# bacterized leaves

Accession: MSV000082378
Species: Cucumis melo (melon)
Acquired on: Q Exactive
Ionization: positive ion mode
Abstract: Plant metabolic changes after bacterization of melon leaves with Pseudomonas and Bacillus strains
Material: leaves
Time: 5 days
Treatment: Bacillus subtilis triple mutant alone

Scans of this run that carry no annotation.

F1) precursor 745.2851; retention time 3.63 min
mass/charge = 130.0648; 172.0733; 173.0964; 210.9827; 213.1654; 248.0894; 275.1264; 329.0867; 357.1106; 358.1161; 409.1869; 538.4232; 541.2312; 542.1537; 574.1788; 588.1977; 589.1953; 597.3013; 641.2888; 701.3141
Intensity = 90; 146; 94; 82; 91; 465; 120; 157; 146; 115; 134; 125; 101; 153; 999; 341; 175; 914; 641; 955

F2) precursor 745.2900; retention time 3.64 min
mass/charge = 93.9379; 248.0901; 275.1252; 484.7336; 542.2499; 574.1820; 589.2043; 597.3038; 641.2940; 685.3628; 701.3124; 745.3002
Intensity = 47; 217; 106; 57; 90; 208; 83; 428; 291; 75; 374; 999

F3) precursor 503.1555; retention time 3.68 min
mass/charge = 89.0598; 255.1557; 273.1222; 283.1518; 326.1261; 327.0943; 352.1030; 379.0897; 399.2027; 411.1170; 417.2104; 439.1118; 443.1406; 457.1209; 459.2211; 471.1393; 503.1539
Intensity = 107; 119; 23; 80; 22; 22; 27; 25; 35; 33; 298; 150; 40; 23; 999; 315; 93

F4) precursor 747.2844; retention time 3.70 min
mass/charge = 83.0985; 111.8538; 200.0275; 341.2883; 364.1038; 365.1117; 379.1254; 397.1410; 411.1527; 452.9180; 568.2277; 576.1957; 590.2125; 591.2168; 683.7583; 747.2899
Intensity = 33; 32; 38; 43; 69; 58; 333; 53; 999; 41; 64; 167; 60; 69; 39; 54

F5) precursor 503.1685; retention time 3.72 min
mass/charge = 75.9276; 81.9654; 171.1683; 255.1562; 351.0974; 352.1046; 379.0899; 399.1982; 407.0851; 411.1177; 417.2107; 439.1120; 457.1211; 459.2210; 471.1383
Intensity = 46; 43; 53; 97; 82; 54; 113; 69; 86; 206; 302; 891; 511; 999; 580

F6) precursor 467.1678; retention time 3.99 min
mass/charge = 165.1224; 170.0456; 178.0869; 197.0865; 220.0983; 227.0809; 229.0993; 255.0766; 257.0917; 269.0939; 271.1088; 273.0877; 283.0714; 287.1017; 288.1105; 292.1794; 301.0820; 304.8429; 315.0630; 315.0976; 316.1050; 325.0830; 329.0741; 331.1302; 343.0931; 347.1252; 375.1199; 403.1124; 406.1570; 407.9132; 435.1531; 456.6712
Intensity = 37; 49; 57; 39; 47; 44; 43; 212; 138; 51; 35; 161; 134; 62; 51; 35; 64; 40; 56; 999; 128; 44; 46; 44; 336; 39; 77; 322; 42; 45; 184; 39

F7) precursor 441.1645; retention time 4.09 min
mass/charge = 98.9775; 164.0022; 345.0841; 349.1166; 359.1038; 377.1110; 382.3276; 409.1367; 441.1649
Intensity = 31; 40; 205; 70; 55; 894; 43; 999; 131

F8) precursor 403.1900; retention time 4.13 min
mass/charge = 148.0758; 172.0395; 204.0658; 251.1170; 255.1128; 279.1145; 283.1079; 297.0881; 311.1021; 311.1389; 329.1122; 339.0978; 339.1345; 343.1295; 357.1107; 371.1230; 371.1624; 389.1354
Intensity = 89; 247; 999; 30; 291; 43; 132; 22; 84; 174; 48; 46; 510; 52; 95; 128; 38; 70

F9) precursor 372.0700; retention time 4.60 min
mass/charge = 98.9844; 174.9926; 251.0004; 327.0093
Intensity = 999; 309; 160; 69

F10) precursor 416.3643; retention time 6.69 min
mass/charge = 95.0855; 122.0726; 123.0805; 150.0677; 151.0755; 152.0826; 164.0833; 177.0911; 178.0947; 191.1067; 192.1103; 205.1226; 416.3651
Intensity = 21; 31; 32; 206; 999; 95; 45; 62; 30; 268; 24; 34; 674

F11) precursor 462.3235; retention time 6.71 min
mass/charge = 151.0759; 167.0703; 193.0854; 207.1022; 251.0805; 264.0903; 334.1725; 363.2068; 431.3519; 462.3240
Intensity = 66; 323; 26; 48; 108; 52; 53; 999; 283; 297

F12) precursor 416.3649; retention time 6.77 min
mass/charge = 150.0678; 151.0756; 152.0833; 164.0837; 177.0914; 191.1068; 416.3654
Intensity = 217; 999; 110; 53; 37; 254; 823

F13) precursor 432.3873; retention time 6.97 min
mass/charge = 109.1013; 121.0644; 136.0886; 137.0918; 138.0998; 164.0835; 165.0908; 165.1186; 166.0950; 167.0701; 167.0969; 168.0998; 205.1230; 206.1256; 207.1284; 432.3875
Intensity = 11; 11; 17; 15; 11; 220; 512; 11; 522; 13; 255; 13; 34; 67; 47; 999

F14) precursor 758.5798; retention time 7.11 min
mass/charge = 81.0702; 86.0967; 93.0700; 109.1011; 109.1179; 112.9563; 121.1014; 124.9998; 137.0598; 145.1012; 169.0264; 184.0734; 185.0770; 248.1877; 320.3905; 382.9738; 542.9690; 601.5231; 601.6052; 603.6106; 603.7087; 614.4504; 629.5483
Intensity = 44; 117; 27; 29; 21; 24; 30; 43; 92; 27; 37; 999; 43; 23; 31; 24; 27; 181; 28; 27; 26; 45; 30

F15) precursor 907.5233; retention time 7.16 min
mass/charge = 102.9939; 495.1676; 496.1719; 541.2051; 553.2186; 569.2043; 597.2026; 628.2179; 629.2228; 823.7409
Intensity = 29; 51; 63; 91; 39; 999; 207; 178; 368; 30

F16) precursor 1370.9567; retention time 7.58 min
mass/charge = 108.9670; 110.8451; 327.0800; 374.1913; 383.1414; 439.2045; 495.2658; 528.8981; 544.0092; 551.3282; 607.3915; 663.4544; 708.5078
Intensity = 22; 24; 30; 27; 133; 476; 999; 29; 28; 560; 615; 909; 44

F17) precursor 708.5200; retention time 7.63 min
mass/charge = 81.0701; 91.9096; 121.1012; 134.9818; 283.7354; 327.0780; 383.1415; 439.2044; 465.8907; 495.2658; 511.1534; 550.1908; 551.3291; 574.4909; 579.5286; 596.4742; 607.3911; 663.4533
Intensity = 34; 24; 21; 271; 20; 221; 343; 697; 24; 999; 21; 20; 633; 39; 29; 276; 727; 475
